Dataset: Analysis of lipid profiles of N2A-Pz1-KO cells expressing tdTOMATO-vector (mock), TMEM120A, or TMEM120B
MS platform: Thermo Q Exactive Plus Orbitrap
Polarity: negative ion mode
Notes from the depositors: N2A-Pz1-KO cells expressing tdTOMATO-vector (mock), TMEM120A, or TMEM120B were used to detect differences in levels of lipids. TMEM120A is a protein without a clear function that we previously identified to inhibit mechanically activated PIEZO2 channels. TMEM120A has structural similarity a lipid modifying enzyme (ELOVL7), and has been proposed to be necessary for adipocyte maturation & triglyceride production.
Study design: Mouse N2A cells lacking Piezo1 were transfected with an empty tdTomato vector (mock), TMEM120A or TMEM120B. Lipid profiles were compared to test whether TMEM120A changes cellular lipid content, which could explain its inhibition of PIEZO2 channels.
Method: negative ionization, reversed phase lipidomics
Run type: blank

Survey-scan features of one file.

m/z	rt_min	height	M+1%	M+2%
473.2822	16.19	3.7e4	-	-
255.1602	16.19	3.5e4	-	-
1055.8939	16.19	2.7e4	-	-
485.9301	16.19	2.3e4	-	-
367.9530	16.19	2.0e4	-	-
432.9898	16.19	1.9e4	-	-
649.9532	16.19	1.9e4	-	-
257.9473	16.19	1.8e4	-	-
717.7504	16.20	5.2e4	-	-
255.1966	16.20	3.2e4	-	-
389.2695	16.20	3.1e4	-	-
293.0283	16.20	2.8e4	-	-
489.1900	16.20	1.8e4	-	-
429.0534	16.21	6.3e4	-	-
402.9906	16.21	2.2e4	-	-
203.9409	16.21	2.2e4	-	-
327.2539	16.21	1.9e4	-	-
289.0134	16.21	1.9e4	-	-
213.0151	16.21	1.8e4	-	-
563.5770	16.21	1.8e4	-	-
273.8318	16.21	1.8e4	-	-
418.3253	16.22	2.8e4	-	-
287.1498	16.22	2.2e4	-	-
363.2515	16.22	2.2e4	-	-
625.9177	16.22	1.9e4	-	-
718.7533	16.22	3.1e4	-	-
489.8979	16.22	2.4e4	-	-
315.1811	16.22	1.9e4	-	-
271.1186	16.22	1.8e4	-	-
283.1038	16.23	4.8e4	-	-
243.1600	16.23	3.4e4	-	-
593.0601	16.23	2.1e4	-	-
482.9556	16.23	2.0e4	-	-
217.1081	16.23	1.9e4	-	-
290.9845	16.23	1.7e4	-	-
313.1754	16.24	2.0e4	-	-
429.9688	16.24	1.7e4	-	-
661.6865	16.25	2.0e4	-	-
213.0147	16.26	1.8e4	-	-
249.1497	16.26	1.8e4	-	-
447.9591	16.27	2.3e4	-	-
730.7532	16.27	2.3e4	-	-
849.8679	16.27	2.0e4	-	-
301.2171	16.27	1.8e4	-	-
744.7688	16.28	2.9e4	-	-
430.9461	16.28	2.4e4	-	-
383.3165	16.28	2.0e4	-	-
429.0528	16.28	6.4e4	-	-
454.9906	16.28	2.9e4	-	-
408.1904	16.28	1.8e4	-	-
238.9880	16.29	3.4e4	-	-
267.1601	16.29	2.8e4	-	-
214.1893	16.29	2.6e4	-	-
340.9340	16.29	2.1e4	-	-
202.0288	16.29	1.9e4	-	-
468.2815	16.29	1.9e4	-	-
318.9742	16.29	1.8e4	-	-
221.8523	16.30	2.6e4	-	-
259.9085	16.30	2.0e4	-	-
309.2046	16.30	2.0e4	-	-
432.0129	16.30	1.9e4	-	-
296.9912	16.31	2.4e4	-	-
805.8036	16.31	1.7e4	-	-
285.2070	16.32	2.6e4	-	-
327.2539	16.32	2.1e4	-	-
409.0668	16.32	2.1e4	78	-
283.0797	16.33	3.6e4	-	-
243.1965	16.33	2.5e4	-	-
216.9558	16.33	1.9e4	-	-
213.0768	16.33	1.8e4	-	-
529.2731	16.33	1.7e4	-	-
239.0956	16.34	5.4e4	-	-
743.7653	16.34	5.2e4	-	-
299.2015	16.34	4.5e4	-	-
729.7499	16.34	3.6e4	-	-
432.9534	16.34	2.5e4	-	-
387.0037	16.34	2.1e4	-	-
313.1914	16.34	2.1e4	-	-
243.0361	16.34	2.0e4	-	-
498.1702	16.34	1.9e4	-	-
273.1344	16.35	2.1e4	-	-
269.1757	16.35	2.0e4	-	-
523.3310	16.35	2.4e4	-	-
428.2862	16.35	2.3e4	-	-
341.2226	16.35	2.2e4	-	-
731.7659	16.36	5.8e4	-	-
405.8191	16.36	2.3e4	-	-
239.0917	16.36	1.8e4	-	-
466.3103	16.36	1.8e4	-	-
263.0352	16.37	5.9e4	-	-
450.0450	16.37	2.6e4	-	-
242.9800	16.37	2.4e4	-	-
213.0380	16.37	2.4e4	-	-
319.8641	16.37	2.2e4	-	-
486.8975	16.38	7.2e4	-	-
368.3612	16.38	2.5e4	-	-
259.0641	16.38	2.5e4	-	-
313.0611	16.38	2.5e4	-	-
236.9467	16.38	2.2e4	-	-
241.9866	16.38	2.0e4	-	-
378.8002	16.38	1.8e4	-	-
591.6081	16.38	1.7e4	-	-
732.7690	16.39	4.0e4	-	-
464.9790	16.39	2.0e4	-	-
455.1871	16.40	3.5e4	-	-
244.9531	16.40	2.0e4	-	-
747.7877	16.40	2.0e4	-	-
269.2121	16.41	7.6e4	-	-
313.1754	16.41	2.3e4	-	-
213.0152	16.41	2.1e4	-	-
367.9530	16.41	2.0e4	-	-
482.2972	16.41	2.0e4	-	-
407.0068	16.41	1.8e4	-	-
283.1551	16.41	1.9e4	-	-
359.1837	16.43	2.7e4	-	-
394.9756	16.43	2.0e4	-	-
481.3191	16.43	1.8e4	-	-
432.0128	16.44	1.9e4	-	-
489.1900	16.45	2.4e4	-	-
466.3104	16.45	2.1e4	-	-
491.8948	16.45	1.8e4	-	-
200.9973	16.46	4.6e4	-	-
203.0925	16.46	1.8e4	-	-
202.9398	16.47	3.5e4	-	-
290.0292	16.47	3.0e4	-	-
264.0301	16.47	2.2e4	-	-
512.9490	16.47	1.8e4	-	-
342.1277	16.47	1.7e4	-	-
492.8886	16.47	5.4e4	-	-
235.0404	16.47	2.5e4	-	-
201.1496	16.47	2.5e4	-	-
257.9473	16.47	2.1e4	-	-
246.0383	16.47	2.1e4	-	-
239.1288	16.48	6.7e4	-	-
263.9656	16.48	4.9e4	-	-
239.0244	16.48	2.4e4	-	-
214.1448	16.48	2.3e4	-	-
491.0695	16.48	1.9e4	-	-
261.1343	16.48	1.9e4	-	-
316.8896	16.48	1.9e4	-	-
309.1722	16.48	1.7e4	-	-
215.0924	16.49	4.2e4	-	-
605.6235	16.49	1.8e4	-	-
213.0149	16.50	2.2e4	-	-
231.1238	16.50	2.1e4	-	-
430.0574	16.50	1.9e4	-	-
299.0059	16.50	1.8e4	-	-
405.9243	16.51	2.1e4	-	-
239.0956	16.52	5.6e4	-	-
259.9085	16.52	2.0e4	-	-
398.9818	16.52	1.8e4	-	-
217.1081	16.52	1.8e4	-	-
379.2519	16.53	2.0e4	-	-
283.1915	16.53	1.8e4	-	-
429.0539	16.54	7.6e4	-	-
541.3380	16.54	2.0e4	-	-
408.1905	16.54	2.0e4	-	-
245.1030	16.54	1.8e4	-	-
625.9184	16.54	1.7e4	-	-
203.0234	16.54	5.3e4	-	-
223.1339	16.55	2.8e4	-	-
367.9531	16.55	2.0e4	-	-
400.2548	16.56	2.6e4	-	-
434.8647	16.56	1.8e4	-	-
891.9146	16.56	1.8e4	-	-
257.1031	16.57	2.1e4	-	-
286.2022	16.57	2.0e4	-	-
212.9108	16.57	1.8e4	-	-
759.7986	16.58	3.4e4	68	-
243.0360	16.58	1.8e4	-	-
450.9336	16.59	2.1e4	-	-
287.1498	16.59	1.9e4	-	-
371.9050	16.60	2.7e4	-	-
213.0151	16.60	2.2e4	-	-
289.9980	16.60	2.6e4	-	-
371.0164	16.60	1.9e4	-	-
489.8978	16.61	2.4e4	-	-
293.0284	16.61	2.1e4	-	-
469.2027	16.61	2.1e4	-	-
318.9740	16.61	2.0e4	-	-
225.1860	16.61	1.9e4	-	-
257.1394	16.61	1.8e4	-	-
201.0337	16.61	1.7e4	-	-
292.0614	16.62	4.3e4	-	-
259.1186	16.62	2.7e4	-	-
405.9243	16.62	2.2e4	-	-
301.1655	16.62	1.9e4	-	-
426.8891	16.62	1.8e4	-	-
431.8740	16.62	1.7e4	-	-
383.3165	16.63	2.3e4	-	-
388.0293	16.63	2.0e4	-	-
416.0217	16.64	2.8e4	-	-
430.9462	16.64	2.3e4	-	-
523.3307	16.64	2.2e4	-	-
235.8642	16.64	2.1e4	-	-
771.7985	16.64	2.1e4	-	-
344.1274	16.64	1.8e4	-	-
296.9912	16.65	2.5e4	-	-
563.2577	16.65	2.4e4	-	-
323.2202	16.65	2.3e4	-	-
283.2279	16.65	2.2e4	-	-
708.8961	16.65	1.9e4	-	-
432.9533	16.65	1.8e4	-	-
297.2433	16.66	7.9e4	-	-
397.1494	16.66	2.4e4	-	-
431.3368	16.66	2.3e4	-	-
491.8948	16.66	2.1e4	-	-
244.9531	16.66	2.1e4	-	-
432.9897	16.66	1.8e4	-	-
429.0535	16.67	8.0e4	-	-
654.8864	16.67	2.4e4	-	-
375.9847	16.67	2.3e4	-	-
279.1271	16.67	2.0e4	-	-
387.0036	16.67	1.9e4	-	-
213.0149	16.67	1.9e4	-	-
788.8329	16.67	4.2e4	-	-
785.8138	16.67	3.3e4	62	-
774.8172	16.67	2.9e4	-	-
341.2694	16.67	2.6e4	-	-
273.0979	16.67	2.2e4	-	-
548.9128	16.67	1.8e4	-	-
239.2017	16.68	2.5e4	-	-
286.2022	16.68	2.3e4	-	-
432.8382	16.68	1.9e4	-	-
408.1905	16.68	1.8e4	-	-
241.9866	16.69	2.5e4	-	-
309.2798	16.69	1.9e4	-	-
787.8298	16.70	5.9e4	-	-
239.0955	16.70	5.3e4	-	-
279.1634	16.70	3.1e4	-	-
299.2226	16.70	3.0e4	-	-
212.9884	16.70	2.3e4	-	-
485.9302	16.70	2.0e4	-	-
229.1444	16.71	3.2e4	-	-
411.3478	16.71	2.1e4	-	-
317.0531	16.71	1.7e4	-	-
239.1289	16.72	7.9e4	-	-
229.1808	16.72	2.6e4	-	-
320.9968	16.72	2.0e4	-	-
270.2074	16.72	1.8e4	-	-
313.1914	16.72	1.8e4	-	-
407.8162	16.73	2.9e4	-	-
257.1758	16.73	2.6e4	-	-
371.0164	16.73	2.1e4	-	-
317.2502	16.73	1.9e4	-	-
432.0500	16.73	1.7e4	-	-
773.8142	16.74	4.9e4	-	-
229.1081	16.74	2.2e4	-	-
371.9050	16.74	2.1e4	-	-
242.9800	16.74	2.0e4	-	-
248.0800	16.75	2.6e4	-	-
264.0301	16.75	1.9e4	-	-
266.9628	16.75	1.7e4	-	-
239.1288	16.76	6.6e4	-	-
289.0134	16.76	1.9e4	-	-
245.1393	16.76	1.9e4	-	-
215.1651	16.77	3.9e4	-	-
491.8689	16.77	3.0e4	-	-
541.3379	16.77	2.4e4	-	-
430.0570	16.77	2.2e4	-	-
321.2103	16.77	2.0e4	-	-
295.2276	16.77	2.0e4	-	-
300.9732	16.77	1.8e4	-	-
233.0430	16.77	1.7e4	-	-
309.2797	16.78	2.0e4	-	-
285.2070	16.78	2.0e4	-	-
383.1745	16.78	1.7e4	-	-
383.3165	16.79	2.8e4	-	-
468.2816	16.79	1.8e4	-	-
370.0334	16.79	2.0e4	-	-
255.3622	16.79	1.8e4	-	-
429.0538	16.80	8.0e4	-	-
627.9119	16.80	3.6e4	-	-
206.9423	16.80	2.0e4	-	-
430.9461	16.81	3.3e4	-	-
432.9897	16.81	2.5e4	-	-
563.2576	16.81	2.3e4	-	-
433.0447	16.81	2.2e4	-	-
231.1237	16.81	2.1e4	-	-
412.2855	16.81	1.7e4	-	-
213.1496	16.82	5.9e4	-	-
290.9845	16.82	2.3e4	-	-
405.8192	16.82	2.2e4	-	-
314.0602	16.82	2.0e4	-	-
407.2831	16.82	1.9e4	-	-
316.0594	16.82	1.8e4	-	-
211.0976	16.83	5.5e4	-	-
285.0830	16.83	2.3e4	-	-
466.3102	16.83	2.1e4	-	-
309.1723	16.83	2.0e4	-	-
489.9872	16.83	1.9e4	-	-
651.9846	16.83	1.9e4	-	-
708.8956	16.83	1.9e4	-	-
324.8357	16.83	1.7e4	-	-
429.0535	16.84	6.8e4	-	-
278.1842	16.84	4.5e4	-	-
480.3262	16.84	3.0e4	-	-
409.0667	16.84	2.7e4	48	-
394.1748	16.84	2.4e4	-	-
407.0067	16.84	1.7e4	-	-
239.0955	16.85	4.6e4	-	-
801.8450	16.85	2.6e4	-	-
273.1343	16.85	1.8e4	-	-
498.1702	16.85	1.7e4	-	-
286.0390	16.86	7.5e4	-	-
239.1289	16.86	7.5e4	-	-
213.0151	16.86	2.7e4	-	-
241.9832	16.86	2.1e4	-	-
485.9302	16.86	2.4e4	-	-
319.8641	16.86	2.3e4	-	-
234.1580	16.86	2.1e4	-	-
279.1270	16.86	2.0e4	-	-
464.0150	16.86	2.0e4	-	-
420.9401	16.86	2.0e4	-	-
371.0164	16.86	1.9e4	-	-
429.0531	16.87	6.7e4	34	-
341.1286	16.87	1.8e4	-	-
242.2207	16.88	4.8e4	-	-
299.2589	16.88	3.4e4	-	-
320.9015	16.88	2.4e4	-	-
482.2972	16.88	2.0e4	-	-
323.1684	16.88	1.8e4	-	-
469.2027	16.89	2.6e4	-	-
318.9741	16.89	2.1e4	-	-
257.9472	16.89	2.0e4	-	-
1053.8872	16.90	2.4e4	86	-
482.2577	16.90	2.2e4	-	-
211.1339	16.91	4.8e4	-	-
287.1498	16.91	2.1e4	-	-
398.9818	16.91	2.0e4	-	-
301.2172	16.91	1.8e4	-	-
613.0481	16.91	1.8e4	-	-
429.9687	16.92	2.8e4	-	-
379.2519	16.92	2.3e4	-	-
422.2063	16.92	2.0e4	-	-
298.2467	16.92	1.9e4	-	-
350.0096	16.92	2.8e4	-	-
405.1032	16.92	2.6e4	-	-
257.1393	16.92	2.2e4	-	-
380.7973	16.92	2.1e4	-	-
439.3790	16.92	2.1e4	-	-
219.8553	16.93	2.5e4	-	-
341.2226	16.93	2.2e4	-	-
498.1702	16.93	2.1e4	-	-
213.0768	16.93	2.0e4	-	-
348.2753	16.94	3.4e4	-	-
328.9785	16.94	1.9e4	-	-
243.1237	16.95	2.7e4	-	-
539.5039	16.95	1.7e4	-	-
225.1860	16.96	2.1e4	-	-
283.2279	16.97	2.7e4	-	-
394.9755	16.98	2.0e4	-	-
1054.8901	16.98	1.9e4	-	-
405.9242	16.98	1.9e4	-	-
400.2548	16.98	1.8e4	-	-
411.3477	16.98	1.8e4	-	-
402.9904	16.98	1.8e4	-	-
589.0031	16.99	2.5e4	-	-
368.3612	16.99	2.1e4	-	-
316.0593	16.99	2.0e4	-	-
651.9483	17.00	7.9e4	-	-
446.9690	17.00	3.6e4	-	-
242.9800	17.00	2.3e4	-	-
464.9791	17.00	2.2e4	-	-
236.9467	17.00	2.2e4	-	-
289.0134	17.00	2.1e4	-	-
315.1811	17.01	2.1e4	-	-
345.2815	17.01	2.0e4	-	-
615.9285	17.02	2.9e4	-	-
551.0314	17.02	2.1e4	-	-
295.2276	17.02	1.8e4	-	-
317.8671	17.03	2.5e4	-	-
243.1965	17.03	2.2e4	-	-
248.0800	17.03	2.1e4	-	-
279.1271	17.03	1.9e4	-	-
243.0360	17.03	1.7e4	-	-
239.1289	17.04	7.3e4	-	-
815.8602	17.04	3.5e4	-	-
213.0153	17.04	2.4e4	-	-
510.2891	17.04	2.0e4	-	-
649.9532	17.04	1.8e4	-	-
285.2070	17.05	2.2e4	-	-
433.0446	17.05	2.0e4	-	-
484.9527	17.05	1.9e4	-	-
665.3545	17.05	1.7e4	-	-
227.1289	17.05	2.3e4	-	-
303.1449	17.05	2.0e4	-	-
316.9209	17.05	1.8e4	-	-
829.8759	17.06	4.0e4	72	-
420.9401	17.06	2.6e4	-	-
286.2022	17.07	2.3e4	-	-
493.8660	17.07	2.2e4	-	-
827.8600	17.07	2.1e4	-	-
375.9847	17.07	1.9e4	-	-
694.9576	17.08	2.2e4	-	-
594.9632	17.09	6.6e4	-	-
254.2207	17.09	2.9e4	-	-
405.8191	17.09	2.2e4	-	-
313.1752	17.09	1.8e4	-	-
309.1738	17.09	1.7e4	-	-
